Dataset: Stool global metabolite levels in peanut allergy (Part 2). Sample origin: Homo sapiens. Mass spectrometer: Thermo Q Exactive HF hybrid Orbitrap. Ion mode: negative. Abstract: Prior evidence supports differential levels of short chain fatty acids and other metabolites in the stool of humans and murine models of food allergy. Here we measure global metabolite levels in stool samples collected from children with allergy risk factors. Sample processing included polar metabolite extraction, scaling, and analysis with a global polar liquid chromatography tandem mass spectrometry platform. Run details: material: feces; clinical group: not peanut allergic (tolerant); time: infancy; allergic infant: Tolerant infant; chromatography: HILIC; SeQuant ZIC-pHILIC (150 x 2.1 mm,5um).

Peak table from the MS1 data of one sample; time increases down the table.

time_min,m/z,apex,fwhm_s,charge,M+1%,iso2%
3.32,206.1182,9.7e4,8,-,-,-
3.32,165.9785,9.2e4,33,-,-,-
3.32,333.1456,9.2e4,34,-,-,-
3.32,555.3532,8.1e4,21,-,-,-
3.32,482.2608,8.1e4,17,-,-,-
3.32,314.6366,7.6e4,12,-,-,-
3.32,271.1663,7.5e4,12,-,-,-
3.32,281.1406,6.8e4,22,-,-,-
3.32,404.2518,6.6e4,11,-,-,-
3.35,306.1220,2.1e5,22,-,-,-
3.35,247.0724,2.0e5,15,-,-,-
3.35,425.2003,1.7e5,14,-,-,-
3.35,315.1350,1.5e5,10,-,-,-
3.35,553.3377,1.4e5,14,-,-,-
3.35,156.0660,1.3e5,12,-,-,-
3.35,531.2626,1.2e5,17,-,-,-
3.35,371.2439,1.0e5,16,-,-,-
3.35,613.3006,9.8e4,8,-,-,-
3.35,397.2591,9.1e4,16,-,-,-
3.35,193.0884,8.2e4,14,-,-,-
3.35,289.1556,8.1e4,10,-,-,-
3.35,387.2546,7.3e4,14,-,-,-
3.38,357.1818,2.7e5,14,-,-,-
3.38,328.2241,2.6e5,10,-,-,-
3.38,257.1294,2.3e5,8,-,-,-
3.38,192.1025,2.1e5,10,-,-,-
3.38,269.1758,1.2e5,21,-,-,-
3.38,352.1882,1.2e5,16,-,-,-
3.38,318.6323,1.1e5,12,-,-,-
3.38,541.3743,1.1e5,13,-,-,-
3.38,171.1020,1.1e5,26,-,-,-
3.38,677.3554,1.0e5,14,-,-,-
3.38,239.1023,9.8e4,16,-,-,-
3.38,199.1261,9.3e4,10,-,-,-
3.42,338.1744,2.4e5,18,-,-,-
3.42,248.0800,2.3e5,6,-,-,-
3.42,514.2842,2.2e5,10,-,-,-
3.42,381.1558,1.7e5,12,-,-,-
3.42,189.1204,1.4e5,14,-,-,-
3.42,331.1301,1.4e5,16,-,-,-
3.42,222.0993,1.3e5,14,-,-,-
3.42,561.2725,1.3e5,8,-,-,-
3.45,240.1093,2.7e5,26,-,-,-
3.45,467.2105,2.7e5,24,-,-,-
3.45,227.0709,2.7e5,12,-,-,-
3.45,637.2873,2.4e5,12,-,-,-
3.45,349.2387,2.3e5,10,-,-,-
3.45,253.5658,1.3e5,22,-,-,-
3.45,393.2282,1.1e5,28,-,-,-
3.48,312.1137,3.0e5,18,-,-,-
3.48,163.1044,2.8e5,10,-,-,-
3.48,345.2282,2.6e5,10,-,-,-
3.48,294.2378,2.6e5,10,-,-,-
3.48,327.2173,1.4e5,16,-,-,-
3.48,373.1298,1.4e5,12,-,-,-
3.48,175.0970,1.4e5,18,-,-,-
3.48,77.7970,1.3e5,14,-,-,-
3.48,77.9383,1.1e5,12,-,-,-
3.48,85.0284,9.5e4,18,-,-,-
3.48,77.8186,9.0e4,14,-,-,-
3.48,86.3605,8.7e4,14,-,-,-
3.48,77.7901,7.5e4,14,-,-,-
3.51,451.2706,3.0e5,10,-,-,-
3.51,207.0657,2.7e5,12,-,-,-
3.51,262.6201,2.5e5,14,-,-,-
3.51,382.1649,1.9e5,6,-,-,-
3.51,200.5935,1.8e5,18,-,-,-
3.51,299.1415,1.8e5,16,-,-,-
3.51,96.9569,1.7e5,12,-,-,-
3.51,77.7401,1.6e5,12,-,-,-
3.51,257.1507,1.5e5,8,-,-,-
3.51,256.1226,1.4e5,29,-,-,-
3.51,307.1389,1.4e5,12,-,-,-
3.51,121.7802,1.4e5,12,-,-,-
3.51,249.6122,1.4e5,18,-,-,-
3.51,96.2209,1.4e5,17,-,-,-
3.51,77.9419,1.3e5,16,-,-,-
3.51,77.7743,1.3e5,14,-,-,-
3.51,86.3586,1.3e5,12,-,-,-
3.51,271.6296,1.3e5,22,-,-,-
3.51,495.2952,1.2e5,16,-,-,-
3.51,269.1126,1.2e5,27,-,-,-
3.51,107.8766,1.1e5,14,-,-,-
3.51,290.1035,1.1e5,10,-,-,-
3.51,138.5605,1.1e5,12,-,-,-
3.51,121.7779,9.1e4,10,-,-,-
3.51,513.3430,8.9e4,20,-,-,-
3.51,121.7823,8.9e4,14,-,-,-
3.51,124.0754,8.4e4,16,-,-,-
3.54,338.1553,2.9e5,6,-,-,-
3.54,330.1742,2.9e5,8,-,-,-
3.54,273.1709,2.8e5,6,-,-,-
3.54,308.1463,2.7e5,18,-,-,-
3.54,343.2122,2.7e5,8,-,-,-
3.54,240.0911,2.3e5,16,-,-,-
3.54,278.1175,2.3e5,14,-,-,-
3.54,288.1283,1.7e5,8,-,-,-
3.54,128.0834,1.7e5,11,-,-,-
3.54,255.1600,1.7e5,14,-,-,-
3.54,86.3619,1.4e5,16,-,-,-
3.54,77.9406,1.3e5,16,-,-,-
3.54,309.6364,1.3e5,20,-,-,-
3.54,107.8785,1.2e5,18,-,-,-
3.54,255.5816,1.2e5,6,-,-,-
3.54,159.0645,1.2e5,14,-,-,-
3.54,77.7504,9.1e4,14,-,-,-
3.54,77.8084,8.5e4,16,-,-,-
3.54,70.6941,8.4e4,14,-,-,-
3.54,477.2858,7.5e4,35,-,-,-
3.58,393.2647,2.7e5,12,-,-,-
3.58,317.1142,2.1e5,27,-,-,-
3.58,214.0719,2.0e5,21,-,-,-
3.58,293.1507,1.9e5,55,-,-,-
3.58,225.1129,1.9e5,14,-,-,-
3.61,255.1242,1.1e5,8,-,-,-
3.64,365.2329,1.7e5,25,-,-,-
3.64,461.1850,1.4e5,60,-,-,-
3.64,202.0287,1.2e5,18,-,-,-
3.64,143.0705,1.1e5,19,-,-,-
3.64,387.1678,7.7e4,7,-,-,-
3.64,291.1522,7.4e4,9,-,-,-
3.64,491.2636,7.1e4,17,-,-,-
3.68,198.0770,3.0e5,18,-,-,-
3.68,100.9846,2.5e5,16,-,-,-
3.68,93.0336,2.2e5,14,-,-,-
3.68,200.0799,1.5e5,10,-,-,-
3.68,210.0260,1.4e5,14,-,-,-
3.68,246.1344,1.2e5,20,-,-,-
3.68,286.1774,1.1e5,11,-,-,-
3.68,203.1112,1.0e5,10,-,-,-
3.68,213.9635,7.2e4,11,-,-,-
3.68,438.3314,5.1e4,13,-,-,-
3.68,395.2437,4.5e4,12,-,-,-
3.70,144.0449,2.5e5,12,-,-,-
3.70,130.0867,2.3e5,21,-,-,-
3.70,137.0237,1.6e5,13,-,-,-
3.70,115.0392,1.0e5,20,-,-,-
3.70,192.0661,9.8e4,24,-,-,-
3.70,192.1027,9.7e4,9,-,-,-
3.70,134.0062,9.7e4,15,-,-,-
3.70,123.9012,7.3e4,8,-,-,-
3.70,114.9354,6.0e4,10,-,-,-
3.70,429.2621,5.6e4,8,-,-,-
3.70,273.1455,4.6e4,13,-,-,-
3.73,157.1227,1.6e5,48,-,-,-
3.73,116.0707,1.2e5,10,-,-,-
3.73,119.0494,1.0e5,25,-,-,-
3.73,233.0614,8.5e4,8,-,-,-
3.73,213.0551,6.8e4,6,-,-,-
3.73,172.0563,5.6e4,14,-,-,-
3.73,96.2266,3.9e4,13,-,-,-
3.76,131.0430,2.7e5,10,-,-,-
3.76,165.0164,2.2e5,12,-,-,-
3.76,147.0445,1.9e5,8,-,-,-
3.76,151.0394,9.1e4,15,-,-,-
3.76,567.3168,5.2e4,12,-,-,-
3.76,129.0913,4.9e4,10,-,-,-
3.76,334.1770,4.4e4,8,-,-,-
3.76,279.2333,4.3e4,12,-,-,-
3.78,116.0790,7.1e4,10,-,-,-
3.78,250.1448,4.5e4,8,-,-,-
3.81,131.0971,2.6e5,19,-,-,-
3.81,137.0600,1.4e5,8,-,-,-
3.81,454.3256,1.1e5,20,-,-,-
3.81,161.0272,6.4e4,10,-,-,-
3.84,131.0980,2.3e5,15,-,-,-
3.84,165.0939,2.0e5,12,-,-,-
3.84,165.0176,1.7e5,10,-,-,-
3.84,147.0445,1.7e5,10,-,-,-
3.84,171.1545,1.7e5,27,-,-,-
3.84,116.0709,1.1e5,10,-,-,-
3.84,129.1027,1.0e5,18,-,-,-
3.84,106.0401,9.4e4,22,-,-,-
3.84,172.1101,9.1e4,19,-,-,-
3.84,277.1556,7.4e4,10,-,-,-
3.84,319.2123,5.1e4,8,-,-,-
3.87,165.0925,2.0e5,18,-,-,-
3.87,133.0747,8.2e4,13,-,-,-
3.87,229.1191,7.9e4,18,-,-,-
3.87,96.9686,7.6e4,40,-,-,-
3.87,181.0977,7.3e4,18,-,-,-
3.87,136.0759,7.1e4,18,-,-,-
3.87,339.1041,5.5e4,16,-,-,-
3.87,305.1196,5.5e4,13,-,-,-
3.87,150.0343,4.8e4,10,-,-,-
3.87,163.0423,4.6e4,13,-,-,-
3.87,249.1682,4.1e4,34,-,-,-
3.90,166.0538,2.6e5,56,-,-,-
3.90,154.0867,9.1e4,22,-,-,-
3.90,263.0674,8.7e4,22,-,-,-
3.90,166.0164,8.4e4,8,-,-,-
3.90,243.1346,8.3e4,25,-,-,-
3.90,259.1451,8.2e4,18,-,-,-
3.90,150.0553,7.3e4,8,-,-,-
3.90,208.0611,7.1e4,14,-,-,-
3.90,137.0600,6.8e4,5,-,-,-
3.93,144.9747,2.8e5,43,-,-,-
3.93,111.0190,7.9e4,18,-,-,-
3.93,166.9773,7.6e4,10,-,-,-
3.93,244.6189,7.1e4,6,-,-,-
